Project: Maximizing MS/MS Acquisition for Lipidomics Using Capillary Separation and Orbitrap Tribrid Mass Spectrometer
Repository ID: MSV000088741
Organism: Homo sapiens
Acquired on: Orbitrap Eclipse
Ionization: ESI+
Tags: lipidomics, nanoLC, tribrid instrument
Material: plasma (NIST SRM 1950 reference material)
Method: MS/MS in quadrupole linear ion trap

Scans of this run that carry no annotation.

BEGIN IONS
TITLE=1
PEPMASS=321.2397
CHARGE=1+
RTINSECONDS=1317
54.9690 36
56.9400 81
67.0540 27
69.0550 100
71.0681 40
81.0661 59
83.0991 80
85.0530 29
94.9921 66
99.0670 65
109.0741 72
111.1440 60
121.1080 35
125.0700 21
135.1001 40
149.0561 51
163.1860 21
181.1030 16
195.0780 30
205.1471 16
265.1290 17
303.2101 50
END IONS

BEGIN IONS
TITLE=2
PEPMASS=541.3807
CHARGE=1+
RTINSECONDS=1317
340.2921 4
341.2120 11
373.2540 3
429.3390 46
485.3460 100
END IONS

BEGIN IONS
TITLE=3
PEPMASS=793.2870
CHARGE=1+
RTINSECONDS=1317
69.0760 27
70.0150 27
70.9870 8
85.0191 9
87.0830 57
88.0510 13
112.0811 17
130.0070 14
130.9760 17
184.0920 94
198.0711 10
201.2101 7
239.1210 11
328.1160 13
382.2580 9
516.6210 10
521.9551 8
546.7990 10
549.4521 13
612.4660 100
713.1830 7
736.5341 25
END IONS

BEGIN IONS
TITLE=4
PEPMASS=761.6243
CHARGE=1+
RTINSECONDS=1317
86.0740 4
184.0871 100
185.0150 21
240.2000 4
283.3551 5
339.3860 17
340.3260 21
341.1930 15
342.3950 6
603.5840 4
604.5290 8
605.5060 8
606.4901 28
637.6320 7
END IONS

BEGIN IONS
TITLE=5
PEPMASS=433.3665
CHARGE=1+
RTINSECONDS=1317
57.0510 52
71.0021 59
72.0330 24
81.0250 18
83.0471 23
84.0630 23
85.1040 33
97.1161 39
102.1100 19
111.0930 32
119.1071 29
120.0850 27
123.1251 51
148.9940 28
150.9900 37
151.9430 15
167.0520 100
168.0410 58
202.0610 29
285.1310 36
378.3940 16
416.4810 25
END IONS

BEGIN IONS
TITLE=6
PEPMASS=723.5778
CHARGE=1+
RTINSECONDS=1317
69.0680 5
81.0680 6
82.9451 6
95.0600 10
97.0601 7
121.1270 6
123.1260 3
135.0440 3
148.9880 3
184.0750 31
184.9930 8
247.2361 4
265.1911 29
339.2330 5
380.8611 5
381.3151 100
603.5020 32
END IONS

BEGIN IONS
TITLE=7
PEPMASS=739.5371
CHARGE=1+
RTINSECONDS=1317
86.0110 9
184.0880 15
556.5020 100
680.5170 73
END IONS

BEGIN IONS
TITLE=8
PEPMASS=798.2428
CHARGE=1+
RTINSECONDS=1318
86.0680 6
184.0101 100
184.9590 13
469.3021 5
571.9790 16
572.9340 16
573.4501 3
616.5220 4
END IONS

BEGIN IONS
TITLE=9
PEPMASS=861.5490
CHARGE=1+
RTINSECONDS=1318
80.9870 20
86.0280 12
94.9930 14
99.0090 14
109.0810 19
147.0280 39
172.9391 14
184.1320 16
261.0260 22
263.2940 11
264.2880 24
334.9951 22
337.3091 100
339.3281 51
519.4230 16
571.5710 12
593.5110 50
599.5260 10
601.5870 10
717.3820 38
776.4681 50
843.5560 15
END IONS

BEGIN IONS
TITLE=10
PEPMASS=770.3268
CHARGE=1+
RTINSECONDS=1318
184.0580 19
314.3470 100
711.5190 3
END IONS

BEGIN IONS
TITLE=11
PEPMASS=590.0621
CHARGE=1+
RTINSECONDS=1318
61.9601 7
68.0010 16
69.0441 32
84.0750 4
86.1040 100
86.9750 4
112.0460 3
130.0130 21
357.8240 5
441.9010 4
546.1750 7
END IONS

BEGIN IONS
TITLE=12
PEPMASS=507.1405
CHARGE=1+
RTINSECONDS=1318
81.0200 9
86.0260 10
102.1150 8
104.1400 58
123.1340 100
124.0550 28
155.9330 9
183.9970 16
244.0350 13
328.1040 8
367.3600 8
367.8500 8
381.7370 48
411.8560 8
412.2050 19
423.7581 10
437.2870 9
445.1960 11
452.2720 22
472.3580 11
490.3321 27
494.1781 11
END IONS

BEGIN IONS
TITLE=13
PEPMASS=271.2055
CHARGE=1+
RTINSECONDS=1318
55.0051 32
56.8951 47
69.0540 25
71.0210 26
81.0800 38
83.0760 27
88.0720 43
95.1280 49
122.9980 24
129.9250 54
142.0150 100
145.0211 25
146.9921 35
159.1360 23
161.0600 23
173.2010 26
187.0731 24
196.9731 29
211.1260 40
215.1001 26
228.9350 82
253.1080 30
END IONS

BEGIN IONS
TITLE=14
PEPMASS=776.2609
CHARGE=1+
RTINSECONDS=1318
68.0261 9
69.0120 23
86.0080 100
87.0591 27
146.9541 21
184.0740 44
239.2870 16
385.7130 10
427.8150 17
442.8580 13
469.8740 31
484.8491 15
511.9700 33
515.8051 17
516.2950 10
527.9460 10
543.8831 15
579.8080 18
594.5290 86
607.2490 10
717.0320 28
718.4970 32
END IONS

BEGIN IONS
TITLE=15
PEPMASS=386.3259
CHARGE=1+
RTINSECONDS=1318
70.9990 17
72.9630 24
74.0520 15
91.0420 25
99.0151 46
149.0320 31
150.1160 14
167.0921 23
167.9770 16
219.0121 18
221.0760 23
221.9820 39
225.0710 81
226.0170 100
226.8810 18
227.9890 14
239.0100 46
240.1051 45
262.7971 14
296.0930 22
299.9640 25
327.0121 14
END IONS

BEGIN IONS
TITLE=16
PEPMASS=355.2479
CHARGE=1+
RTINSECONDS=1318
56.9950 19
71.0770 8
73.0660 70
82.9950 6
85.0700 6
91.0790 65
95.0890 7
97.1350 4
109.0870 5
123.1470 4
137.1490 5
149.0230 4
187.0240 7
201.1740 4
243.1630 5
249.1240 13
267.1180 7
268.9311 24
277.1880 4
284.9840 100
299.1430 4
337.1940 5
END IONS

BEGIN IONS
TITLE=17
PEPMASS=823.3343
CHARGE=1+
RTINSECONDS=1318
71.0170 5
72.0020 4
73.9221 4
81.9021 3
83.9561 7
84.9851 49
86.0591 5
100.0881 17
110.9260 8
116.1140 11
128.0311 100
184.0590 61
185.1030 8
267.1690 33
490.0860 11
534.0231 5
575.8890 6
576.2291 15
588.2081 6
640.4630 15
772.3151 12
END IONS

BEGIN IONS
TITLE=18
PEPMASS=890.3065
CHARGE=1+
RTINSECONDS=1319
83.0500 6
87.0380 5
97.1090 8
104.1430 7
111.1050 11
140.1690 5
203.1141 6
268.0701 14
294.2130 10
442.2691 5
459.8470 5
511.0921 4
568.6100 7
590.0390 100
633.9971 16
647.6871 4
669.3080 7
681.3900 6
760.2410 4
818.6121 4
872.3251 13
872.7170 8
END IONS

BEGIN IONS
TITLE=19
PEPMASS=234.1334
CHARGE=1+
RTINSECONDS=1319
54.9351 18
56.9870 16
71.0171 10
83.0980 16
89.0171 9
93.1090 7
101.0790 15
111.0340 46
117.0701 7
121.9601 7
127.0951 6
128.9501 12
146.9840 9
155.0961 70
163.9271 4
173.0461 100
178.0681 6
199.0411 11
205.9821 9
216.0370 6
217.1120 97
234.1310 88
END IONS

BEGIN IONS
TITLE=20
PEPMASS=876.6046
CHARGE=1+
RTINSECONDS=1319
86.0120 8
86.9560 11
97.0191 5
104.0810 6
109.1170 7
184.0361 19
249.9090 9
250.3151 12
262.1901 100
280.3100 8
306.0040 15
328.1370 5
450.4250 6
487.4311 6
504.5270 10
516.5240 38
518.5900 6
534.5961 28
599.4870 34
693.5940 25
696.6140 11
817.7291 6
END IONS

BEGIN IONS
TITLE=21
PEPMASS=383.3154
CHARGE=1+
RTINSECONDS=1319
56.9941 25
66.9741 17
69.0020 5
71.0581 16
80.9771 13
83.0760 11
85.0770 23
95.0620 19
97.0920 10
109.1110 11
111.1350 5
112.9660 13
123.1360 6
137.0320 4
173.0410 9
197.0590 7
201.0390 3
213.0670 9
267.1831 5
327.1300 6
365.2841 5
383.3110 100
END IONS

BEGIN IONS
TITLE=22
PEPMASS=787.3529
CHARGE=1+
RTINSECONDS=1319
95.0270 4
184.1021 100
185.0680 17
265.2670 6
266.2671 4
309.2131 4
314.3180 37
770.1981 5
770.5750 4
END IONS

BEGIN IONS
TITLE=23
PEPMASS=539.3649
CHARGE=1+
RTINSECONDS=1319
427.2410 15
483.4100 100
END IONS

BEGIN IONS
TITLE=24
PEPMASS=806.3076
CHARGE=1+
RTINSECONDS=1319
73.9271 4
85.0910 38
86.0890 9
97.0560 3
100.0980 4
116.0390 9
128.0730 46
129.0591 16
184.0300 100
184.9780 28
185.9290 8
221.9961 7
267.2530 7
268.2900 17
282.0910 3
469.3550 4
489.9110 9
491.1050 8
534.1180 5
551.3760 3
575.8680 4
773.3800 5
END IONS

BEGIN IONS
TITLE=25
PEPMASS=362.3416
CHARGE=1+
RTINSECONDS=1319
81.0851 25
95.1030 24
109.0220 38
134.9840 40
177.0500 23
197.0430 20
213.9361 19
214.9550 20
228.8020 44
229.1750 56
229.8830 100
230.2570 19
231.9720 68
249.9601 30
280.0760 57
296.0301 31
305.1950 20
306.1530 21
316.1060 27
327.3651 59
334.2711 39
344.2000 26
END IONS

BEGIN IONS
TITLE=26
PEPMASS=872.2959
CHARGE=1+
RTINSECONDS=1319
74.0110 5
83.0320 15
86.1190 10
97.0230 6
125.1100 5
126.0430 5
140.1461 4
182.1030 4
184.0540 64
185.0510 14
294.3000 16
427.3670 3
590.0510 100
633.7360 3
634.0770 13
717.4000 3
795.3980 4
828.2531 5
END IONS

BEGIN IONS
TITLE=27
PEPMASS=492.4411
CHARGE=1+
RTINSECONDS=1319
57.0321 23
70.9950 25
74.0710 42
85.0560 47
99.0750 10
102.0790 100
123.1030 10
165.0750 27
184.2070 24
236.1900 19
250.7501 14
306.9630 11
346.3771 10
363.2270 50
392.2680 15
394.4841 12
419.1980 47
429.3571 17
433.2941 11
436.3360 22
475.1470 15
475.4600 14
END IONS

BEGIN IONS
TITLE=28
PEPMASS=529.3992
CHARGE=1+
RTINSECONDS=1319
184.0771 100
511.4840 19
END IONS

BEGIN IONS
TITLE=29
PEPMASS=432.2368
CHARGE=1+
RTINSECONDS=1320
56.9851 16
69.0380 9
83.1080 8
95.1160 6
111.1230 6
119.0930 100
135.0760 38
151.0331 16
152.0791 6
165.0860 26
166.0271 22
167.0271 81
168.1030 41
177.0560 6
179.0381 8
193.0621 10
194.0800 8
203.0980 6
207.1300 12
208.1400 13
221.1151 7
414.3360 12
END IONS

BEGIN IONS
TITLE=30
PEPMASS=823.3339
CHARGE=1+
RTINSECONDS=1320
71.0131 7
73.9300 6
85.0700 39
86.0741 21
100.0871 11
116.0940 12
117.0610 5
128.0900 87
129.1450 19
184.0060 100
184.8590 7
267.2610 10
268.1780 11
269.2150 5
489.9500 8
491.0491 8
556.5800 5
641.4901 13
642.5310 6
680.4551 14
765.5240 8
773.4230 11
END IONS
